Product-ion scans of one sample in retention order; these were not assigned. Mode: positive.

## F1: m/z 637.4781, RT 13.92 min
184.0732 <118>
423.2859 <456>
465.3347 <59>
507.3439 <222>
577.4583 <740>
581.2405 <27>
637.4785 <999>

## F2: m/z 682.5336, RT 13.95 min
71.0839 <229>
71.0885 <35>
125.0967 <50>
184.0739 <249>
335.2581 <90>
337.2746 <101>
351.2526 <101>
353.2680 <169>
423.2866 <51>
507.3549 <47>
529.3874 <43>
547.4013 <238>
577.4581 <654>
611.4691 <33>
613.4844 <254>
629.4732 <134>
631.4921 <45>
637.4796 <999>
682.5389 <175>

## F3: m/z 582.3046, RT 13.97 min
71.0111 <133>
71.0153 <30>
118.0352 <11>
124.8523 <12>
159.0515 <13>
176.1638 <14>
184.0737 <166>
368.2423 <120>
383.2588 <15>
480.3723 <15>
582.3065 <999>

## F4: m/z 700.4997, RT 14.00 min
184.0734 <977>
349.8338 <106>
393.8811 <113>
513.1126 <108>
596.4278 <590>
603.5344 <999>
644.6230 <119>
656.4813 <496>
678.9955 <131>

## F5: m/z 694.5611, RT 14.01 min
56.9633 <59>
108.9142 <67>
184.0736 <844>
187.1817 <70>
244.1548 <75>
337.2758 <84>
338.6712 <73>
352.1383 <76>
353.2684 <103>
457.4430 <103>
562.3834 <88>
597.3529 <80>
613.4808 <372>
631.4878 <120>
649.4757 <484>
660.4147 <74>
694.5576 <999>

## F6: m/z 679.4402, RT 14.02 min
71.0043 <927>
79.8857 <53>
184.0735 <834>
319.6995 <78>
342.3891 <75>
496.3387 <861>
609.6400 <88>
679.4336 <999>

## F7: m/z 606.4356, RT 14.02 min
96.0674 <8>
137.8512 <9>
184.0734 <134>
241.1541 <67>
242.1571 <10>
297.1816 <14>
308.1485 <13>
322.1657 <37>
368.2685 <15>
397.2682 <17>
406.2599 <9>
434.2908 <13>
460.2549 <9>
542.3919 <10>
606.4359 <999>

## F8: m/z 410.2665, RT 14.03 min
155.0105 <114>
239.2365 <31>
393.2401 <999>
410.2698 <41>

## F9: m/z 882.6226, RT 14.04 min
71.0580 <124>
184.0734 <355>
185.0781 <14>
777.5701 <14>
796.5335 <16>
843.3358 <12>
848.5324 <17>
864.5908 <47>
870.8641 <13>
873.5500 <24>
874.0483 <15>
882.6347 <999>

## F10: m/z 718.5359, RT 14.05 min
184.0735 <170>
419.2547 <54>
603.5352 <999>
701.5192 <78>

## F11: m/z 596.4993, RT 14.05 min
71.0810 <54>
71.0854 <69>
184.0733 <118>
421.3051 <45>
512.3636 <43>
551.4423 <999>
596.5076 <130>

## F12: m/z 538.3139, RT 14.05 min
83.9256 <15>
184.0734 <231>
207.9266 <22>
405.4568 <20>
442.6552 <21>
505.1064 <33>
521.1326 <29>
538.3144 <999>

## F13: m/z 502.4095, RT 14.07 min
59.8983 <37>
69.0457 <45>
69.0537 <42>
79.1017 <37>
184.0737 <42>
423.2926 <43>
467.3767 <66>
502.4112 <999>

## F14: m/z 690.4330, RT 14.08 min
184.0737 <199>
672.4235 <651>
690.4323 <999>

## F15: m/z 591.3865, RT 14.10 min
133.0231 <7>
184.0736 <125>
238.1691 <10>
241.1561 <8>
281.1860 <10>
338.2572 <101>
339.2597 <12>
367.2600 <30>
369.9377 <6>
383.2540 <40>
591.3878 <999>

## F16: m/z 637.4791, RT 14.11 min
184.0742 <32>
577.4583 <999>
637.4771 <169>

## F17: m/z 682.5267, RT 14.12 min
184.0739 <433>
227.1292 <71>
229.1442 <86>
261.2219 <193>
269.1759 <48>
277.2169 <84>
335.2580 <200>
337.2747 <147>
351.2537 <371>
353.2693 <388>
479.2821 <80>
493.3379 <86>
507.3676 <244>
529.3889 <167>
531.4090 <52>
535.3484 <259>
547.4008 <800>
577.4592 <999>
591.4078 <82>
611.4662 <61>
613.4865 <569>
629.4767 <244>
631.4927 <350>
637.4782 <344>
644.8337 <46>
647.4822 <165>
665.4823 <230>
673.4246 <56>

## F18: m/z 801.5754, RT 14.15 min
184.0736 <842>
185.0777 <46>
767.5378 <33>
783.5654 <999>

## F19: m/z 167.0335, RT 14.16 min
82.9898 <144>
84.9603 <35>
149.0235 <999>

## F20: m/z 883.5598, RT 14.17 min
152.0516 <38>
184.0737 <999>
270.1271 <46>
435.1196 <40>
577.5266 <46>
608.3193 <44>
656.9016 <51>
723.6443 <46>
731.0304 <46>
734.3517 <46>
767.1164 <48>
782.5133 <84>
783.5226 <691>
797.5530 <316>
812.5166 <43>
823.1479 <47>
860.5428 <48>
865.6050 <62>
874.5665 <58>

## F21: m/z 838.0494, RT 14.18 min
184.0735 <576>
185.0777 <42>
228.0803 <285>
740.4682 <999>
780.5545 <430>
796.5470 <183>
822.5497 <113>
831.0452 <60>
831.5400 <50>

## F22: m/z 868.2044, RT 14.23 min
104.1076 <34>
184.0735 <999>
185.0775 <64>
688.4182 <97>
689.4205 <31>
723.6160 <34>
744.4434 <30>
780.5546 <136>
791.5606 <33>
811.5192 <34>
859.0454 <36>

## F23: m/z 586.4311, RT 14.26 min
71.0110 <82>
184.0738 <50>
253.0705 <123>
309.1332 <156>
327.1444 <169>
383.2066 <737>
397.2579 <95>
439.2692 <999>
453.3211 <45>
495.3316 <748>
509.3853 <41>
551.3939 <218>
569.4055 <703>
586.4354 <58>

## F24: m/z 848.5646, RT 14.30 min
184.0736 <738>
185.0771 <94>
674.4399 <34>
730.4645 <34>
796.5445 <121>
797.5510 <41>
812.5299 <66>
814.5507 <121>
830.5461 <266>
831.5541 <34>
839.0514 <80>
839.5471 <51>
848.5593 <999>

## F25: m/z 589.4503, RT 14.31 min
91.8848 <43>
184.0735 <304>
213.0770 <77>
336.2401 <47>
399.2760 <368>
400.2779 <999>
455.3385 <205>
456.3407 <888>
512.4060 <190>
572.4237 <795>
589.4483 <67>

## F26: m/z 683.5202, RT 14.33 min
184.0737 <65>
308.1490 <189>
364.2111 <126>
382.2221 <259>
420.2743 <32>
424.2345 <59>
494.3482 <999>
536.3547 <47>
550.4113 <80>
606.4730 <433>
666.4947 <178>
683.5226 <341>

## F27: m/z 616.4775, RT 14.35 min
125.0803 <13>
157.8967 <15>
184.0736 <269>
237.2714 <16>
280.1743 <14>
356.1511 <15>
382.9343 <19>
399.2748 <32>
429.3473 <15>
455.3326 <18>
471.9865 <16>
616.4795 <999>

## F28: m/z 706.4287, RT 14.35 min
70.9823 <33>
184.0735 <313>
566.3096 <27>
606.3436 <18>
670.4082 <29>
672.4239 <136>
688.4190 <326>
706.4293 <999>

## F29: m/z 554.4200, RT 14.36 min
115.8970 <12>
184.0739 <23>
219.1030 <60>
275.1670 <18>
313.1444 <98>
369.2065 <260>
415.0368 <18>
425.2689 <248>
447.0994 <62>
481.3309 <88>
502.4934 <14>
503.1063 <93>
507.3791 <14>
519.1387 <94>
554.4208 <999>

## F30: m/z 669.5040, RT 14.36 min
184.0740 <117>
269.1038 <34>
294.1335 <206>
306.2078 <31>
325.1646 <106>
350.1958 <274>
368.2065 <263>
406.2601 <55>
424.2662 <35>
480.3322 <999>
497.3098 <53>
536.3940 <95>
592.4578 <913>
652.4723 <41>
669.4962 <268>

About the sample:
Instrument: Q Exactive
Study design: LC-MS/MS data from mouse whole brain lipid extracts and lipid standard mixes were acquired to support FDR-controlled metabolite annotation for imaging mass spectrometry. The runs differ mainly in collision energy and sample type (brain extract vs standard mix).
This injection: material: lipid standard mix; run type: standard
Data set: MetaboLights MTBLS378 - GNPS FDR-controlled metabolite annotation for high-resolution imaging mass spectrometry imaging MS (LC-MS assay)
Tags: GNPS Metabolomics MetaboLights
Accession: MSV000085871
